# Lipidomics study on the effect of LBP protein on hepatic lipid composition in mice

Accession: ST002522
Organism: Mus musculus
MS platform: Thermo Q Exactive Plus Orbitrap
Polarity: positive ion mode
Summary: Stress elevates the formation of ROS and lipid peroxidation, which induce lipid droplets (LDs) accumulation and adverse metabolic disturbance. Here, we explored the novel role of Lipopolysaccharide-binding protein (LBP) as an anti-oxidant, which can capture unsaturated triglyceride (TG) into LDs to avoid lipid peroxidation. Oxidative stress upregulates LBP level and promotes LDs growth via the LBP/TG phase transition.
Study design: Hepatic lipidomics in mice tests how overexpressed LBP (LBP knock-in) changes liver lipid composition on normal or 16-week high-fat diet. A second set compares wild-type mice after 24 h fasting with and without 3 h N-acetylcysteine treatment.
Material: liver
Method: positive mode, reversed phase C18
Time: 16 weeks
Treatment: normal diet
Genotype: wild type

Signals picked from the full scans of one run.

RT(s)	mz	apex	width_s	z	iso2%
1237	900.8072	5.9e5	6	-	-
1237	901.7660	5.7e5	7	1	-
1237	872.7750	5.6e5	4	-	-
1237	908.8688	5.5e5	6	1	-
1237	899.7500	4.5e5	7	1	-
1237	871.7197	4.0e5	7	1	-
1237	904.8356	3.8e5	8	1	67
1237	838.8430	3.5e5	15	-	-
1237	898.7914	3.0e5	4	-	-
1237	796.7436	2.8e5	7	-	-
1237	488.8754	2.8e5	25	-	-
1237	556.8633	2.6e5	21	-	-
1237	905.7618	2.5e5	10	1	-
1237	853.7329	2.5e5	11	-	-
1237	907.8560	2.4e5	6	-	-
1237	907.7781	2.3e5	13	-	-
1237	922.7960	1.7e5	7	-	-
1237	608.8810	1.7e5	20	-	-
1237	540.8930	1.4e5	22	-	-
1237	890.7860	1.1e5	15	-	-
1237	786.8295	1.0e5	14	-	-
1237	589.8565	9.7e4	21	-	-
1237	342.3382	9.0e4	11	-	-
1237	708.8227	8.0e4	15	-	-
1238	498.9040	1.4e6	20	1	-
1238	702.8680	6.4e5	17	1	-
1238	897.7348	5.0e5	7	1	-
1238	895.7186	4.1e5	10	1	-
1238	446.8901	2.6e5	25	-	-
1238	514.8780	2.1e5	22	-	-
1238	572.8496	1.2e5	20	-	-
1238	364.1233	1.0e5	29	-	-
1238	558.8607	9.3e4	19	-	-
1238	686.8224	9.0e4	22	-	-
1238	922.7412	8.8e4	14	-	-
1238	844.7973	8.8e4	10	-	-
1238	968.8003	8.0e4	13	-	-
1238	621.8459	7.8e4	15	-	-
1240	770.8554	4.6e5	17	1	-
1240	974.8197	1.8e5	15	-	-
1240	764.8382	1.6e5	18	-	-
1240	431.9194	1.6e5	20	1	-
1240	832.8266	1.2e5	17	-	-
1240	1042.8078	1.2e5	13	-	-
1240	650.8545	1.1e5	18	-	-
1240	1110.7940	8.0e4	10	-	-
1240	748.8609	7.3e4	13	-	-
1241	628.8630	2.3e5	22	-	-
1242	508.8598	4.1e5	24	-	-
1242	576.8473	3.0e5	21	-	-
1242	560.8748	2.9e5	25	-	-
1242	644.8358	2.9e5	18	-	-
1242	408.9213	2.4e5	27	-	-
1242	476.9092	1.7e5	25	-	-
1242	378.9022	1.7e5	27	-	-
1242	582.8656	1.5e5	21	-	-
1242	544.8968	1.4e5	21	-	-
1242	504.8617	1.4e5	22	-	-
1242	612.8850	1.2e5	20	-	-
1242	848.8021	1.1e5	10	-	-
1242	640.8372	1.1e5	18	-	-
1242	718.8419	9.3e4	20	-	-
1242	680.8729	9.3e4	20	-	-
1242	984.7763	7.8e4	13	-	-
1244	242.9268	2.7e5	29	-	-
1244	696.8508	1.9e5	20	-	-
1244	712.8234	1.8e5	20	-	-
1244	436.8733	1.8e5	22	-	-
1244	780.8111	1.5e5	18	-	-
1244	232.9092	1.3e5	35	-	-
1244	916.7885	1.0e5	15	-	-
1244	534.8751	8.2e4	27	-	-
1244	602.8630	7.8e4	25	-	-
1245	304.8961	7.4e5	38	-	-
1245	440.8717	5.4e5	25	-	-
1245	372.8838	3.7e5	31	-	-
1245	272.9458	3.0e5	39	1	18
1245	550.8457	1.0e5	31	-	-
1245	482.8591	8.4e4	34	-	-
1246	876.8059	1.2e6	6	1	-
1246	874.7906	8.7e5	6	1	-
1246	424.8990	5.8e5	32	-	-
1246	492.8869	4.4e5	27	-	-
1246	902.8212	3.7e5	6	-	-
1246	300.8968	2.5e5	25	-	-
1246	904.8370	2.4e5	6	-	-
1246	368.8848	2.1e5	28	-	-
1246	340.9335	1.9e5	34	-	-
1246	618.8348	9.5e4	25	-	-
1248	356.9112	4.6e5	41	-	-
1248	638.8184	8.2e4	18	-	-
1249	502.8429	1.2e5	41	-	-
1252	378.8406	8.5e4	34	-	-
1254	570.8303	8.7e4	32	-	-
1254	310.8525	8.5e4	48	-	-
1255	848.7743	9.3e4	14	-	-
1255	893.7037	8.7e4	13	-	-
1255	869.7043	7.4e4	6	-	-
1256	760.5896	3.8e5	10	1	-
1256	786.6057	2.0e5	7	1	-
1256	808.5878	7.4e4	17	-	-
1258	758.5743	3.7e5	8	1	-
1258	782.5743	2.3e5	8	1	-
1258	806.5747	1.4e5	7	1	-
1259	402.9045	1.2e5	75	-	-
1279	758.5744	4.8e5	6	1	-
1279	760.5897	4.7e5	6	1	-
1279	786.6060	2.6e5	6	-	-
1279	782.5747	2.3e5	6	-	-
1279	806.5748	1.7e5	7	-	-
1279	810.6057	1.7e5	11	-	-
1279	784.5897	1.6e5	11	-	-
1294	760.5891	2.0e5	8	-	-
1308	782.5744	1.3e5	8	-	-
1318	758.5739	4.3e5	7	1	-
1318	760.5889	2.9e5	15	-	-
1334	876.8058	4.2e5	7	1	-
1334	874.7900	3.4e5	7	1	-
1334	879.7463	2.5e5	7	1	-
1334	881.7610	2.3e5	7	1	-
1334	902.8217	2.1e5	6	1	-
1334	850.7903	1.5e5	7	1	-
1334	848.7750	1.3e5	18	1	-
1334	897.7334	1.0e5	8	-	-
1334	872.7755	1.0e5	8	-	-
1334	900.8044	9.9e4	10	-	-
1334	877.7321	9.0e4	11	-	-
1334	895.7198	8.9e4	17	-	-
1335	852.8060	4.9e5	7	1	-
1335	824.7752	3.0e5	7	1	-
1335	880.8370	2.8e5	6	1	-
1335	878.8195	2.1e5	6	1	-
1335	857.7613	2.1e5	4	-	-
1335	829.7304	1.9e5	7	-	-
1335	904.8359	1.5e5	8	1	-
1353	852.8059	2.9e5	18	1	21
1353	880.8366	1.7e5	8	1	-
1353	857.7612	1.4e5	7	-	-
1353	850.7898	1.2e5	18	-	-
1360	758.5731	2.8e5	6	-	-
1360	760.5880	1.5e5	7	-	-
1360	782.5730	1.1e5	10	-	-
1405	758.5736	6.5e5	6	1	-
1405	760.5884	5.2e5	7	1	-
1405	782.5735	3.8e5	7	1	-
1405	806.5737	2.8e5	8	-	-
1405	786.6047	2.8e5	7	-	-
1405	784.5881	1.9e5	8	-	-
1405	902.8213	1.6e5	10	-	-
1405	904.8360	1.3e5	7	1	-
1405	872.7747	1.0e5	12	-	-
1405	895.7181	8.9e4	12	-	-
